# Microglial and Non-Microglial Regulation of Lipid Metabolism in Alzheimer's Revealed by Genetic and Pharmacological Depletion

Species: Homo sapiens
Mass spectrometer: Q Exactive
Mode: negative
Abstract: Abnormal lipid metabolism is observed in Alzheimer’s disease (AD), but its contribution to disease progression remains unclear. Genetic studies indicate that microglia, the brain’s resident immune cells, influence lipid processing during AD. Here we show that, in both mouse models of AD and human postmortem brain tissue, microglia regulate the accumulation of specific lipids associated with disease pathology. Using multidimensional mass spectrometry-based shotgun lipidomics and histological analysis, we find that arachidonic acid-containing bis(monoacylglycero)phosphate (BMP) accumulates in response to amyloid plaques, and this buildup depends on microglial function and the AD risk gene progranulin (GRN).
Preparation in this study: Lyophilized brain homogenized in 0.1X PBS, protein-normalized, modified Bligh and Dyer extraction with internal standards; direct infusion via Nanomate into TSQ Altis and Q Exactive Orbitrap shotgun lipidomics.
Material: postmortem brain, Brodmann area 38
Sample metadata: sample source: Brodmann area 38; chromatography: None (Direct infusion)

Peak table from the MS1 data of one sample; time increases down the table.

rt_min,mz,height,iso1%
3.26,701.989,5.7e4,-
3.27,849.504,6.9e4,-
3.27,734.948,6.4e4,-
3.27,590.340,6.4e4,-
3.27,759.494,5.6e4,-
3.27,752.475,5.5e4,-
3.29,872.833,7.1e4,-
3.30,620.351,7.8e4,-
3.30,769.528,7.7e4,-
3.30,741.010,7.4e4,-
3.30,976.776,6.9e4,-
3.31,725.932,7.8e4,-
3.31,826.511,7.6e4,-
3.31,567.530,7.4e4,-
3.31,823.561,7.3e4,-
3.31,564.274,6.4e4,-
3.31,864.494,5.8e4,-
3.31,602.341,5.8e4,-
3.31,915.516,5.4e4,-
3.31,698.966,5.2e4,-
3.34,625.939,6.9e4,-
3.34,650.361,5.2e4,-
3.35,563.518,7.1e4,-
3.35,665.434,6.7e4,-
3.35,658.403,6.7e4,-
3.35,852.496,6.6e4,-
3.37,745.552,7.9e4,-
3.38,709.937,7.6e4,-
3.38,765.481,7.4e4,-
3.38,701.487,7.2e4,-
3.38,773.486,6.6e4,-
3.38,595.883,5.1e4,-
3.39,586.309,7.2e4,-
3.39,880.527,6.8e4,-
3.39,802.951,6.0e4,-
3.39,762.514,5.9e4,-
3.39,824.571,5.8e4,-
3.39,731.499,5.2e4,-
3.40,885.495,6.7e4,-
3.40,582.450,6.1e4,-
3.40,872.833,5.6e4,-
3.40,754.423,5.3e4,-
3.42,951.528,6.9e4,-
3.42,814.515,6.1e4,-
3.43,780.548,5.7e4,-
3.44,783.530,5.3e4,-
3.45,854.547,7.5e4,-
3.45,652.341,7.4e4,-
3.46,828.548,5.9e4,-
3.47,753.484,6.7e4,-
3.47,634.330,5.6e4,-
3.49,951.528,7.5e4,-
3.49,935.660,7.1e4,-
3.49,880.601,6.9e4,-
3.49,768.545,6.6e4,-
3.49,849.504,6.3e4,-
3.49,984.817,5.1e4,-
3.49,582.278,5.0e4,-
3.50,790.932,7.9e4,-
3.50,596.351,7.5e4,-
3.50,759.973,7.0e4,-
3.50,570.336,7.0e4,-
3.50,903.598,6.6e4,-
3.50,942.919,6.1e4,-
3.51,675.935,7.5e4,-
3.51,766.509,7.1e4,-
3.51,658.376,6.5e4,-
3.52,827.556,6.5e4,-
3.52,702.959,5.6e4,-
3.52,855.494,7.7e4,-
3.52,901.517,7.3e4,-
3.52,889.554,6.7e4,-
3.52,852.530,6.4e4,-
3.52,915.516,6.1e4,-
3.52,770.563,6.0e4,-
3.52,588.488,6.0e4,-
3.52,683.495,5.4e4,-
3.52,586.309,5.2e4,-
3.53,752.474,6.9e4,-
3.53,930.526,6.3e4,-
3.53,715.501,6.2e4,-
3.53,572.476,6.0e4,-
3.54,718.460,7.2e4,-
3.54,564.275,6.2e4,-
3.54,646.366,5.7e4,-
3.54,768.387,5.5e4,-
3.55,846.542,7.5e4,-
3.55,616.357,7.4e4,-
3.55,741.483,6.7e4,-
3.57,847.525,7.2e4,-
3.57,870.506,6.6e4,-
3.57,771.387,5.9e4,-
3.58,871.546,7.0e4,-
3.58,861.633,6.2e4,-
3.60,582.278,5.2e4,-
3.60,779.536,5.1e4,-
3.61,725.933,6.8e4,-
3.61,826.481,6.7e4,-
3.61,690.392,6.6e4,-
3.61,776.517,6.5e4,-
3.61,650.362,6.3e4,-
3.61,951.528,6.0e4,-
3.61,849.504,5.9e4,-
3.61,847.637,5.6e4,-
3.63,915.579,6.9e4,-
3.63,746.382,6.3e4,-
3.63,709.365,4.9e4,-
3.64,932.501,7.4e4,-
3.64,648.382,6.9e4,-
3.65,790.932,6.7e4,-
3.65,759.511,6.1e4,-
3.65,901.517,6.0e4,-
3.66,574.309,5.2e4,-
3.67,885.495,7.3e4,-
3.67,828.568,6.1e4,-
3.67,731.499,5.3e4,-
3.67,724.426,4.9e4,-
3.68,762.514,5.8e4,-
3.68,570.336,5.5e4,-
3.69,718.460,7.7e4,-
3.69,995.472,5.9e4,-
3.69,766.509,5.4e4,-
3.69,824.569,4.6e4,-
3.70,593.868,6.8e4,-
3.70,831.531,5.8e4,-
3.70,606.335,5.1e4,-
3.71,590.946,7.4e4,-
3.71,552.268,6.6e4,-
3.71,820.528,6.6e4,-
3.71,702.392,5.9e4,-
3.73,556.299,7.7e4,-
3.73,770.563,7.4e4,-
3.73,716.408,6.9e4,-
3.73,857.460,6.9e4,-
3.73,918.490,6.3e4,-
3.73,567.530,6.1e4,-
3.74,896.484,6.5e4,-
3.74,908.530,6.4e4,-
3.74,983.838,5.9e4,-
3.74,694.950,5.9e4,-
3.74,752.976,5.8e4,-
3.74,635.370,5.8e4,-
3.74,783.493,5.4e4,-
3.75,710.945,6.7e4,-
3.75,822.572,6.4e4,-
3.75,588.488,6.1e4,-
3.75,731.498,5.7e4,-
3.75,641.344,5.5e4,-
3.75,889.555,5.5e4,-
3.76,813.576,6.4e4,-
3.76,648.382,5.8e4,-
3.77,852.495,7.9e4,-
3.77,798.557,7.2e4,-
3.77,754.568,6.6e4,-
3.77,729.557,6.4e4,-
3.77,672.382,5.6e4,-
3.77,951.528,5.6e4,-
3.77,736.398,5.1e4,-
3.78,870.614,7.8e4,-
3.78,847.525,6.8e4,-
3.78,584.351,6.1e4,-
3.79,854.546,7.4e4,-
3.79,676.942,7.4e4,-
3.79,869.528,6.8e4,-
3.79,882.842,6.1e4,-
3.79,688.376,5.2e4,-
3.81,751.521,7.7e4,-
3.81,590.946,7.4e4,-
3.81,826.480,6.4e4,-
3.81,820.528,6.3e4,-
3.82,581.429,7.8e4,-
3.82,847.637,6.2e4,-
3.83,606.335,6.5e4,-
3.86,754.491,6.6e4,-
3.86,912.516,5.4e4,-
3.86,842.511,5.6e4,-
3.86,632.351,5.5e4,-
3.87,780.548,7.4e4,-
3.88,616.357,7.6e4,-
3.88,550.515,7.6e4,-
3.88,715.500,7.2e4,-
3.88,790.932,7.1e4,-
3.88,634.330,6.8e4,-
3.88,922.648,6.7e4,-
3.88,775.929,6.2e4,-
3.89,588.488,7.7e4,-
3.89,690.392,7.2e4,-
3.89,935.659,7.0e4,-
3.89,885.495,6.8e4,-
3.89,752.506,6.5e4,-
3.90,827.450,7.0e4,-
3.92,868.526,7.8e4,-
3.92,581.366,5.6e4,-
3.94,896.484,7.8e4,-
3.94,754.568,7.2e4,-
3.94,706.387,6.7e4,-
3.94,849.504,6.1e4,-
3.95,882.842,6.6e4,-
3.95,983.838,6.1e4,-
3.95,716.408,5.8e4,-
3.97,748.494,7.4e4,-
